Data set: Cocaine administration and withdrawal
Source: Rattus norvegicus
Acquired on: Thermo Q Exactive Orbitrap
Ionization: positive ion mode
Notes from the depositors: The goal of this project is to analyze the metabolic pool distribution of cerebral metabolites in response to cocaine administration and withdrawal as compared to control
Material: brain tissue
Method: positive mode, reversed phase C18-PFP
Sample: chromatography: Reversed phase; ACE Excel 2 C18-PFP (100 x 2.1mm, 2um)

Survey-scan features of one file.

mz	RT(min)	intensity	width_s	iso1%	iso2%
812.0	0.63	3.1e4	4	-	-
246.2	0.63	9.7e4	1	-	-
936.0	0.63	8.8e4	2	61	-
989.2	0.63	8.1e4	2	65	-
819.8	0.63	8.0e4	1	53	-
901.5	0.63	6.3e4	3	-	-
447.0	0.63	6.2e4	1	-	-
806.8	0.63	6.0e4	4	72	-
996.5	0.63	5.9e4	4	93	-
942.5	0.63	5.8e4	3	-	-
961.6	0.63	5.7e4	3	64	-
699.5	0.63	5.6e4	4	-	-
254.1	0.63	5.6e4	1	-	-
973.8	0.63	5.5e4	3	-	-
944.3	0.63	5.4e4	3	-	-
913.3	0.63	5.2e4	3	-	-
707.8	0.63	5.1e4	3	-	-
972.6	0.63	4.9e4	3	83	-
670.6	0.63	4.7e4	3	-	-
885.4	0.63	4.6e4	5	-	-
960.2	0.63	4.5e4	4	-	-
843.8	0.63	4.4e4	4	69	-
922.4	0.63	4.2e4	3	-	-
926.4	0.63	3.9e4	3	-	-
144.2	0.63	3.5e4	2	-	-
471.6	0.63	3.3e4	3	-	-
804.5	0.63	3.3e4	4	-	-
863.4	0.63	3.3e4	5	-	-
245.1	0.64	8.3e4	3	-	-
238.1	0.64	6.7e4	2	-	-
165.1	0.64	4.2e4	1	-	-
824.9	0.64	4.2e4	6	-	-
399.1	0.65	9.1e4	1	-	-
337.3	0.65	8.6e4	1	-	-
126.2	0.65	8.3e4	2	-	-
340.8	0.65	7.7e4	1	-	-
187.2	0.65	6.6e4	3	-	-
142.1	0.65	5.8e4	1	-	-
309.0	0.65	5.4e4	1	-	-
431.0	0.65	5.4e4	2	-	-
312.6	0.65	4.8e4	3	-	-
438.8	0.65	4.3e4	3	-	-
993.8	0.65	3.9e4	1	-	-
938.3	0.65	3.6e4	1	-	-
873.7	0.65	3.2e4	4	-	-
242.0	0.65	4.5e4	4	-	-
236.7	0.65	3.7e4	2	-	-
771.0	0.65	3.2e4	3	54	-
276.1	0.66	1.2e5	2	-	-
370.6	0.66	8.4e4	2	-	-
249.1	0.66	7.9e4	3	-	-
267.0	0.66	4.2e4	2	-	-
428.5	0.66	3.9e4	2	-	-
387.8	0.66	3.2e4	3	-	-
273.0	0.66	1.5e5	3	17	-
130.2	0.66	1.1e5	2	-	-
305.9	0.66	6.1e4	2	-	-
327.0	0.67	1.3e5	2	-	-
180.1	0.67	1.0e5	2	-	-
84.2	0.67	5.4e4	3	-	-
319.8	0.68	1.5e5	3	-	-
174.2	0.68	1.0e5	2	-	-
406.7	0.68	3.5e4	3	-	-
202.0	0.68	1.0e5	3	-	-
357.0	0.68	1.0e5	2	24	-
332.1	0.68	7.6e4	2	-	-
245.6	0.68	6.3e4	2	-	-
343.8	0.68	4.7e4	2	-	-
448.9	0.68	4.3e4	2	-	-
330.8	0.68	3.4e4	3	-	-
349.9	0.69	1.3e5	2	20	-
465.7	0.69	1.1e5	2	12	-
481.9	0.69	1.0e5	2	-	-
472.7	0.69	8.5e4	2	22	-
183.1	0.69	6.6e4	4	-	-
339.1	0.69	5.3e4	2	27	-
309.2	0.69	5.3e4	2	-	-
268.1	0.69	5.2e4	3	-	-
349.0	0.69	4.7e4	3	-	-
374.9	0.69	4.5e4	2	-	-
367.9	0.69	4.4e4	2	-	-
333.2	0.69	4.4e4	2	-	-
376.8	0.69	4.4e4	2	-	-
355.9	0.69	3.5e4	3	-	-
200.1	0.69	3.5e4	6	-	-
393.9	0.69	3.2e4	2	31	-
345.9	0.69	3.1e4	2	-	-
159.2	0.70	7.8e4	2	17	-
352.8	0.70	7.1e4	2	17	-
261.0	0.70	6.2e4	2	-	-
378.1	0.70	6.1e4	3	20	-
197.0	0.70	4.9e4	3	-	-
214.1	0.70	4.8e4	2	-	-
201.2	0.70	4.7e4	3	-	-
345.0	0.70	3.4e4	2	-	-
384.0	0.70	3.3e4	2	-	-
368.8	0.70	3.3e4	3	-	-
489.9	0.70	1.3e5	2	36	-
247.1	0.70	8.9e4	3	-	-
302.0	0.70	8.7e4	3	28	-
489.2	0.70	7.6e4	2	-	-
131.1	0.70	7.1e4	2	-	-
538.6	0.70	6.5e4	2	-	-
507.7	0.70	3.9e4	2	40	-
512.0	0.70	3.5e4	2	-	-
783.7	0.71	1.3e5	4	49	13
188.1	0.71	1.1e5	4	-	-
342.9	0.71	1.1e5	4	-	-
181.0	0.71	1.0e5	5	-	-
529.8	0.71	9.4e4	2	21	-
304.3	0.71	6.0e4	2	-	-
504.7	0.71	4.6e4	2	-	-
262.1	0.71	4.6e4	4	-	-
528.9	0.71	4.3e4	2	-	-
493.6	0.71	3.8e4	2	-	-
221.2	0.71	3.1e4	4	-	-
195.0	0.72	1.2e5	4	-	-
195.9	0.72	1.1e5	2	-	-
402.9	0.72	1.1e5	2	36	-
182.0	0.72	7.1e4	2	-	-
699.0	0.72	5.9e4	3	-	-
648.7	0.72	5.9e4	3	-	-
342.3	0.72	5.8e4	4	-	-
446.0	0.72	1.3e5	1	25	13
328.1	0.72	1.2e5	3	23	-
124.2	0.72	1.2e5	8	-	-
701.1	0.72	1.0e5	4	-	-
957.0	0.72	9.2e4	1	30	-
786.0	0.72	7.4e4	2	-	-
165.2	0.72	4.3e4	2	-	-
219.0	0.73	1.0e5	2	-	-
799.7	0.73	8.3e4	3	-	-
715.9	0.73	5.4e4	3	37	-
798.8	0.73	4.9e4	3	-	-
178.4	0.73	3.4e4	4	-	-
177.1	0.74	1.1e5	2	-	-
503.8	0.74	1.1e5	2	-	-
847.4	0.74	3.5e4	2	72	-
417.1	0.74	3.2e4	4	37	-
336.9	0.74	1.4e5	2	29	-
177.0	0.74	1.3e5	3	-	-
239.2	0.74	8.3e4	3	-	-
345.1	0.74	3.1e4	2	-	-
126.0	0.75	1.1e5	2	-	-
620.1	0.75	8.8e4	2	31	10
374.2	0.75	5.2e4	4	-	-
206.3	0.75	5.1e4	7	-	-
961.6	0.75	4.7e4	2	-	-
944.2	0.75	4.1e4	3	63	-
846.6	0.76	9.6e4	3	35	26
863.9	0.76	7.0e4	3	40	-
295.9	0.76	3.4e4	3	-	-
223.2	0.77	7.4e4	4	-	-
112.1	0.77	6.2e4	8	-	-
863.3	0.77	5.2e4	3	-	-
194.5	0.77	4.5e4	5	-	-
220.2	0.77	4.2e4	5	-	-
235.2	0.77	1.3e5	2	20	21
266.1	0.77	1.2e5	2	-	-
154.1	0.77	6.6e4	3	-	-
161.1	0.77	6.1e4	3	-	-
472.1	0.77	5.8e4	3	-	-
596.8	0.77	4.5e4	2	-	-
121.2	0.77	4.2e4	11	-	-
218.2	0.77	4.0e4	6	-	-
279.2	0.77	3.5e4	3	-	-
525.3	0.78	1.2e5	2	-	-
311.1	0.78	6.4e4	2	-	-
371.0	0.78	4.2e4	10	-	-
613.5	0.78	3.2e4	3	-	-
238.1	0.78	1.0e5	5	-	-
224.1	0.78	3.6e4	3	-	-
370.0	0.78	3.6e4	2	-	-
315.0	0.78	3.2e4	2	-	-
255.0	0.79	1.1e5	2	-	-
776.0	0.79	5.6e4	2	65	-
352.9	0.79	5.6e4	2	23	-
562.1	0.79	4.9e4	2	32	-
491.7	0.79	4.8e4	1	23	17
400.0	0.79	3.7e4	3	-	-
309.1	0.80	5.1e4	2	-	-
428.1	0.80	3.9e4	3	-	-
155.2	0.80	3.6e4	2	-	-
811.9	0.80	3.4e4	3	27	-
428.8	0.80	7.7e4	2	18	-
758.0	0.80	5.0e4	2	-	-
189.2	0.80	4.8e4	4	-	-
171.2	0.81	1.1e5	2	17	-
602.9	0.81	8.7e4	5	27	15
276.2	0.81	7.6e4	2	-	-
325.1	0.81	6.0e4	2	-	-
503.6	0.81	5.7e4	2	-	-
365.3	0.81	4.0e4	2	-	-
990.5	0.81	3.4e4	3	-	-
678.8	0.82	1.2e5	2	32	13
203.1	0.82	8.9e4	2	-	-
577.5	0.82	6.4e4	2	30	16
990.9	0.82	6.3e4	2	37	14
504.1	0.82	5.7e4	5	-	-
149.1	0.82	3.6e4	9	-	-
594.1	0.82	3.4e4	3	-	-
809.9	0.83	7.3e4	2	42	-
564.9	0.83	5.4e4	2	-	-
103.2	0.83	5.3e4	13	-	-
672.1	0.83	3.2e4	1	-	-
360.1	0.83	4.9e4	2	22	-
473.1	0.83	4.1e4	2	22	-
269.1	0.83	3.8e4	2	-	-
295.2	0.84	3.4e4	3	26	-
123.1	0.85	1.3e5	2	-	-
192.1	0.85	7.0e4	5	-	-
212.2	0.85	5.7e4	2	-	-
246.2	0.85	3.3e4	2	-	-
413.7	0.86	3.4e4	2	34	14
135.1	0.87	1.2e5	3	-	-
322.0	0.87	4.2e4	2	-	-
351.2	0.87	8.4e4	2	20	-
130.2	0.87	7.8e4	2	-	-
129.2	0.88	1.0e5	2	-	-
251.2	0.88	4.4e4	3	-	-
144.2	0.88	3.4e4	13	-	-
648.9	0.89	7.7e4	2	21	13
764.7	0.89	5.7e4	3	40	23
648.3	0.89	3.6e4	3	-	-
267.1	0.89	9.0e4	2	13	-
666.0	0.89	6.5e4	3	-	-
249.1	0.90	9.2e4	2	16	-
143.2	0.90	5.3e4	5	-	-
89.3	0.90	3.3e4	21	-	-
433.9	0.91	1.2e5	2	17	-
180.1	0.91	6.2e4	12	-	-
416.8	0.91	5.2e4	2	21	8
212.1	0.91	4.2e4	2	-	-
137.2	0.92	4.2e4	7	-	-
257.1	0.93	1.1e5	2	21	-
277.1	0.93	6.4e4	2	-	-
256.2	0.93	6.3e4	2	-	-
141.2	0.93	3.7e4	3	-	-
194.1	0.93	3.7e4	3	-	-
210.0	0.93	9.7e4	4	23	-
154.1	0.93	5.8e4	2	-	-
683.3	0.93	5.4e4	3	-	-
348.2	0.93	4.4e4	2	-	-
260.2	0.93	4.2e4	2	-	-
666.2	0.94	8.7e4	2	-	-
247.1	0.94	5.4e4	2	-	-
456.0	0.95	5.6e4	3	23	5
534.1	0.95	5.5e4	2	-	-
521.8	0.96	5.7e4	2	12	-
233.1	0.96	5.2e4	5	-	-
297.9	0.96	3.5e4	2	-	-
360.9	0.97	6.2e4	4	17	-
360.1	0.97	5.7e4	3	-	-
388.8	0.97	5.2e4	2	24	-
360.5	0.97	8.1e4	2	14	-
112.2	0.97	3.5e4	2	-	-
319.0	0.97	3.5e4	3	-	-
311.8	0.98	4.9e4	2	32	-
425.0	0.99	5.8e4	2	18	-
265.1	0.99	5.1e4	3	-	-
157.1	0.99	4.7e4	2	-	-
212.1	0.99	4.0e4	2	-	-
219.1	1.00	1.1e5	3	-	-
946.1	1.00	9.1e4	2	54	16
242.7	1.00	6.7e4	2	-	-
238.1	1.00	3.6e4	2	-	-
648.8	1.01	4.0e4	4	-	-
286.0	1.01	3.5e4	5	-	-
164.1	1.01	3.1e4	6	-	-
148.1	1.01	7.3e4	6	-	-
882.1	1.01	5.2e4	5	-	-
855.6	1.01	4.6e4	5	-	-
926.7	1.01	4.3e4	3	39	-
274.0	1.01	3.9e4	2	26	-
182.0	1.01	3.3e4	7	-	-
225.1	1.02	3.4e4	2	-	-
117.2	1.04	3.5e4	4	-	-
810.8	1.04	1.2e5	4	34	9
454.1	1.04	8.6e4	2	19	-
247.1	1.04	6.2e4	2	-	-
167.1	1.05	1.1e5	3	-	-
227.6	1.05	8.7e4	2	-	-
641.6	1.05	7.5e4	3	36	-
184.1	1.06	4.0e4	6	-	-
168.1	1.06	5.1e4	7	-	-
335.9	1.06	3.5e4	2	-	-
204.2	1.07	1.4e5	2	-	-
203.2	1.07	1.0e5	2	-	-
279.7	1.07	7.7e4	2	-	-
229.9	1.07	7.0e4	2	14	-
252.3	1.07	6.1e4	2	28	18
205.2	1.07	4.6e4	8	-	-
339.8	1.07	4.0e4	2	-	-
109.0	1.08	9.6e4	3	-	-
108.2	1.08	7.5e4	3	-	-
313.9	1.08	4.5e4	2	27	-
192.2	1.08	4.0e4	2	-	-
246.2	1.08	3.3e4	6	-	-
185.1	1.09	1.4e5	2	-	-
996.5	1.09	7.3e4	2	-	-
852.2	1.09	4.2e4	3	-	-
292.2	1.09	3.4e4	1	-	-
505.6	1.09	5.9e4	2	-	-
673.5	1.09	5.9e4	1	33	-
924.8	1.09	5.4e4	2	-	-
187.0	1.09	5.0e4	2	-	-
371.0	1.09	4.4e4	2	-	-
849.1	1.09	4.1e4	3	64	-
261.2	1.09	3.7e4	2	-	-
353.8	1.09	3.2e4	2	-	-
487.9	1.10	6.1e4	2	-	-
840.2	1.10	5.9e4	2	58	-
824.3	1.10	3.3e4	1	36	-
107.2	1.11	1.1e5	2	-	-
656.4	1.11	1.1e5	2	-	-
992.9	1.11	8.7e4	6	63	-
136.2	1.11	8.6e4	2	-	-
327.5	1.11	6.4e4	2	-	-
305.9	1.11	4.2e4	2	-	-
655.6	1.11	3.6e4	2	-	-
908.9	1.11	3.3e4	2	52	-
980.9	1.11	3.1e4	4	-	-
304.1	1.11	7.0e4	3	-	-
213.0	1.11	4.1e4	2	-	-
212.2	1.11	3.6e4	3	-	-
701.6	1.12	1.1e5	1	29	-
533.5	1.12	1.1e5	1	13	-
349.9	1.12	9.6e4	1	-	-
533.0	1.12	7.4e4	2	-	-
700.8	1.12	6.4e4	3	-	-
653.2	1.12	5.6e4	2	-	-
394.9	1.12	3.4e4	1	39	-
365.7	1.12	3.3e4	2	-	-
990.1	1.12	8.2e4	2	-	-
293.8	1.12	7.6e4	1	-	-
300.8	1.12	7.1e4	2	-	-
296.9	1.12	6.1e4	4	-	-
209.9	1.12	4.4e4	2	-	-
333.2	1.12	3.4e4	3	-	-
128.2	1.12	3.1e4	28	-	-
316.8	1.13	1.1e5	1	27	-
261.2	1.13	9.3e4	2	-	-
300.0	1.13	5.8e4	2	-	-
344.9	1.13	4.7e4	2	-	-
181.0	1.14	1.0e5	8	-	-
454.1	1.14	8.3e4	2	23	-
262.2	1.14	7.4e4	2	18	-
286.0	1.14	7.1e4	2	22	-
215.2	1.14	6.3e4	1	-	-
334.0	1.14	4.9e4	2	27	-
375.3	1.14	4.2e4	2	15	-
289.1	1.14	3.7e4	2	-	-
250.1	1.14	9.7e4	2	27	-
415.7	1.14	9.6e4	2	-	-
258.1	1.14	8.8e4	2	21	-
273.0	1.14	5.2e4	2	-	-
360.1	1.14	4.1e4	2	-	-
678.6	1.14	3.5e4	2	-	-
113.2	1.15	6.6e4	2	-	-
189.2	1.15	3.0e4	2	-	-
168.2	1.16	4.8e4	20	-	-
88.1	1.16	6.3e4	4	-	-
127.2	1.16	4.4e4	19	-	-
80.3	1.17	5.3e4	5	-	-
803.8	1.19	3.1e4	2	42	-
324.0	1.20	4.7e4	2	-	-
596.3	1.20	3.4e4	5	37	23
594.2	1.20	4.2e4	4	-	-
286.4	1.20	4.2e4	2	-	-
228.3	1.20	3.4e4	4	-	-
667.2	1.21	9.5e4	2	18	-
685.4	1.21	3.3e4	2	53	25
885.0	1.21	3.0e4	3	-	-
211.1	1.22	5.3e4	4	-	-
372.1	1.22	4.6e4	3	-	-
684.6	1.22	3.5e4	2	-	-
666.5	1.22	1.1e5	2	-	-
747.0	1.22	4.0e4	2	-	-
460.1	1.23	8.8e4	1	-	-
738.3	1.23	7.3e4	2	-	-
648.8	1.23	5.9e4	3	-	-
658.7	1.23	5.0e4	3	-	-
766.3	1.23	4.1e4	3	-	-
819.4	1.24	8.8e4	2	-	-
730.1	1.24	7.9e4	3	-	-
810.9	1.24	7.2e4	3	57	14
341.9	1.24	4.5e4	3	-	-
349.1	1.24	4.3e4	2	28	-
144.2	1.24	4.1e4	9	-	-
839.2	1.24	3.4e4	3	-	-
840.0	1.24	3.1e4	3	-	-
901.7	1.25	9.7e4	3	50	-
325.0	1.25	3.9e4	4	29	-
846.6	1.25	3.4e4	3	-	-
986.3	1.25	1.3e5	2	-	-
985.4	1.25	1.1e5	2	-	-
360.2	1.25	7.3e4	2	-	-
999.2	1.25	6.7e4	3	-	-
896.7	1.25	5.9e4	2	-	-
158.2	1.25	3.3e4	2	-	-
